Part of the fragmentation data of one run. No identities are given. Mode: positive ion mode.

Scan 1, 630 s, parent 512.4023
strong (>30%): 512.4064
medium (5-30%): 234.1826 509.5840
weak (<5%): 510.3410 510.7459 426.4547 90.9789 226.9532 320.8938 378.9000 242.9248 212.2048 509.3300 250.8932 510.8399 371.1605 260.8900 394.2153

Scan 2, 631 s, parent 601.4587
strong (>30%): 601.4639
medium (5-30%): 226.9494 599.4347
weak (<5%): 130.1581 430.9203 194.9222 252.1938 523.2809 362.9254 417.1676 532.9644 589.7700 534.2654 550.7172 328.8830 532.3672 598.4429 557.2991

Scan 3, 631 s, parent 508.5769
strong (>30%): 508.5784 234.1841
medium (5-30%): 158.9628 505.4207 501.3348 306.8958 453.7911 256.2653 505.2865 469.0808 438.1907 257.2986 301.1729 394.2864 277.1451 506.3410 254.2715 439.1703

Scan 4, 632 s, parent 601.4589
strong (>30%): 601.4631
medium (5-30%): 158.9607 599.4273
weak (<5%): 598.4797 599.4664 226.9484 362.9265 284.8124 447.3469 326.1429 433.3558 599.8926 599.2883 219.0958 598.4153 598.3044 126.0899 301.1979

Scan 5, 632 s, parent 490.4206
strong (>30%): 212.2013
medium (5-30%): 213.2119 156.1385 488.3687 142.1246 266.0986 163.1463 128.1059 329.8447 111.0808 488.3206 143.1277 153.1233 270.2772 487.3712 213.2549 408.6756 95.0833

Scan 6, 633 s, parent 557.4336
strong (>30%): 557.4408
weak (<5%): 352.8916 488.3172 554.4818 149.1283 273.1981 520.4747 555.3432 554.4432 554.8659 319.2329 555.8422 240.2627 452.4202 491.1934 226.9553 304.3192 271.2901

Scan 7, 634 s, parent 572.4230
strong (>30%): 572.4298 360.2516
medium (5-30%): 569.4403 226.9503 570.4418 275.2019 361.2517 507.1451 127.0352 228.1831 157.0972 553.3626 569.3760 284.8133 487.4731 154.0092 434.2725 421.3351

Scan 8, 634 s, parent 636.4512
strong (>30%): 636.4591 360.2501
medium (5-30%): 634.5527 226.9519 361.2533 362.9266 634.5022 430.9158 294.9416 362.2697 354.1457 158.1242 498.9001 633.4622 578.5604
weak (<5%): 163.0906 180.0973 267.0972

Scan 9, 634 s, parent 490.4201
strong (>30%): 212.2025 256.8885 163.0931 197.2003
medium (5-30%): 488.8417 488.3293 454.7879 487.8247 181.1539 208.9469 223.0947 382.3076 423.2597 278.1881 487.4995 149.0894 429.3970 452.8164

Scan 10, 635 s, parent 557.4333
strong (>30%): 557.4379
weak (<5%): 554.4737 554.3607 555.3836 555.3344 555.4744 218.9213 554.8767 555.5613 425.2236 523.4240 483.2925 216.9276 342.2860 237.1192 420.8843 200.9541 306.8963

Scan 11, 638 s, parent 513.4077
strong (>30%): 513.4117
weak (<5%): 226.9582 242.9230 510.5788 511.3166 510.3313 510.8480 243.9411 362.9459 471.0997 379.9186 471.3002 413.2650 511.4079 306.8941 116.0573 107.9648 212.2185

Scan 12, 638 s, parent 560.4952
strong (>30%): 560.5016
medium (5-30%): 558.4460 558.5557 557.4368 226.9602 309.2368 289.9170 493.2493 501.4385 262.9004 373.1656 158.9732 162.9045 268.9502 515.4087 429.3500 137.0945 269.0677

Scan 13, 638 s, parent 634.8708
strong (>30%): 226.9523 362.9258 632.5320 158.9599 430.9190 632.4407 172.0761 568.9235 270.2738 490.3627 611.3585 551.2604 182.0448 294.9415 477.3514
medium (5-30%): 187.1245 406.2769 606.5453

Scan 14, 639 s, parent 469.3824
strong (>30%): 469.3876
medium (5-30%): 466.5345 467.5391
weak (<5%): 172.1169 467.3080 128.1441 467.3235

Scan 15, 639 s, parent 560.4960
strong (>30%): 560.5009
medium (5-30%): 557.4390 558.5540 558.4363 489.2707 521.7727 516.2364 371.1575
weak (<5%): 476.2263 312.8807 330.3077 532.2545 360.2659 556.6104 172.1128 361.2440 380.8408 497.4447

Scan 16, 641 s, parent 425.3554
strong (>30%): 397.4254 357.1450 320.8390 423.2741 423.7656 260.2042 228.2404 423.3322 370.6571 423.0489 395.2422 312.3188 386.9842 142.1276 162.9027 212.2020 280.9805 397.2906

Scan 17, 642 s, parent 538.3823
strong (>30%): 538.3903
medium (5-30%): 520.5085 264.2696 536.6048 536.5892 492.3847
weak (<5%): 536.4012 535.5215 471.8133 536.4790 109.0898 493.3818 521.5121 265.2766 474.3533 522.5095 336.9264 520.5730

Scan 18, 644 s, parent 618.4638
strong (>30%): 618.4716
medium (5-30%): 205.0860 493.3491 616.4527 421.3051 226.9537 615.4246 533.3914 490.3478
weak (<5%): 615.4943 135.0079 616.8875 359.2879 602.4514 420.3104 552.8615 268.9805 351.2338

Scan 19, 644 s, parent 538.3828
strong (>30%): 538.3868 536.5768
medium (5-30%): 520.5090 265.2751 264.2697 492.3871 536.4130 522.5153 282.2784 535.3363 181.0493 194.1987 208.2110 236.2362 298.7925 521.4982 433.7134 272.1725

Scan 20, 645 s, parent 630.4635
strong (>30%): 362.9257 226.9470 560.5073 376.2462 112.0490 507.3270 430.9176 561.0957 566.3884 627.5112 324.3419 294.9337 377.2516 241.9837 422.8028 456.8359 626.5071 224.2525

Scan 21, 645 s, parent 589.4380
strong (>30%): 589.4468
medium (5-30%): 587.5600 587.4639 587.4193 226.9522 252.8881 263.1501 184.8916 164.9273 176.1105 555.3311 155.1551 554.3697 586.5380 276.0215 551.3422 570.5650 339.1683

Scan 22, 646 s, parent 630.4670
strong (>30%): 630.4706 226.9489 430.9180 362.9300 158.9650 376.2461
medium (5-30%): 560.5065 377.2491 379.2668 234.1871 270.2422 627.4688 103.0638 547.3537 287.1527 378.2556 599.3831 512.3654

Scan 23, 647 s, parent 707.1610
strong (>30%): 707.1663 378.2629
medium (5-30%): 705.4770 226.9515 705.5259 368.8874 705.5870 591.2664 236.1577 704.7996 431.9118 390.3651 430.9143 498.9000 612.7277 531.2560 494.5667 703.5270

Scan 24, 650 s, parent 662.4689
strong (>30%): 662.4723 360.2471
medium (5-30%): 361.2549 362.9290 659.5051 524.8173 430.9121 146.1143 456.8405
weak (<5%): 252.8802 660.5743 658.5775 226.9505 592.8106 658.5026 537.3795 458.8418 222.1785

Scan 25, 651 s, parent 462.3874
strong (>30%): 462.3920
medium (5-30%): 226.9549 234.1812
weak (<5%): 158.9628 133.9874 460.8082 228.9032 141.1725 362.9208 128.1071 212.2020 219.1047 414.7780 211.0981 294.9442 381.2410 243.9379 229.1998

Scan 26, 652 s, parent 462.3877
strong (>30%): 462.3929
medium (5-30%): 234.1829 226.9514
weak (<5%): 459.3756 158.9630 242.2873 235.1911 460.3643 108.0362 460.2927 189.0137 123.9360 151.1499 366.2144 456.3196 393.3523 460.7833 85.0810

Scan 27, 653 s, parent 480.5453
strong (>30%): 480.5506
medium (5-30%): 441.2942 256.3010 199.0153 252.1887 417.3688 477.4526 315.1561 228.2700 478.5623 477.0830 478.3680 264.9187 413.2762
weak (<5%): 442.3066 368.9913 437.3391 460.3775

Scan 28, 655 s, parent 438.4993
strong (>30%): 438.5035
weak (<5%): 371.1577 213.1998 436.2611 158.9633 212.1998 179.1045 105.0715 360.3177 252.8746 436.4950 190.9007 180.1062 254.8884 360.2611 242.9380 253.8748 220.9351

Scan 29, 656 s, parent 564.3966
strong (>30%): 564.4011 362.9233
medium (5-30%): 226.9529 294.9412 562.8649 562.4284 158.9608 142.9387 430.9124 105.0708 518.4005 90.9887 523.2787 325.2077 292.7947 166.0314 337.1505 492.5648

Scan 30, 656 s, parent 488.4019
strong (>30%): 488.4068
medium (5-30%): 234.1833 216.9212 235.1890
weak (<5%): 226.9516 277.2122 325.1553 266.1280 486.3929 396.2187 352.9958 241.9153 348.3295 352.8013 388.1936 459.7577 303.2152 280.9128

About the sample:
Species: Cyanobacteria
MS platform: maXis
Preparation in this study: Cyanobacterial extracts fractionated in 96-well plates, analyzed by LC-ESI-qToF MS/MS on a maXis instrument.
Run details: method: LC-ESI-qToF MS/MS, maXis
Data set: Cyanobacteria
Repository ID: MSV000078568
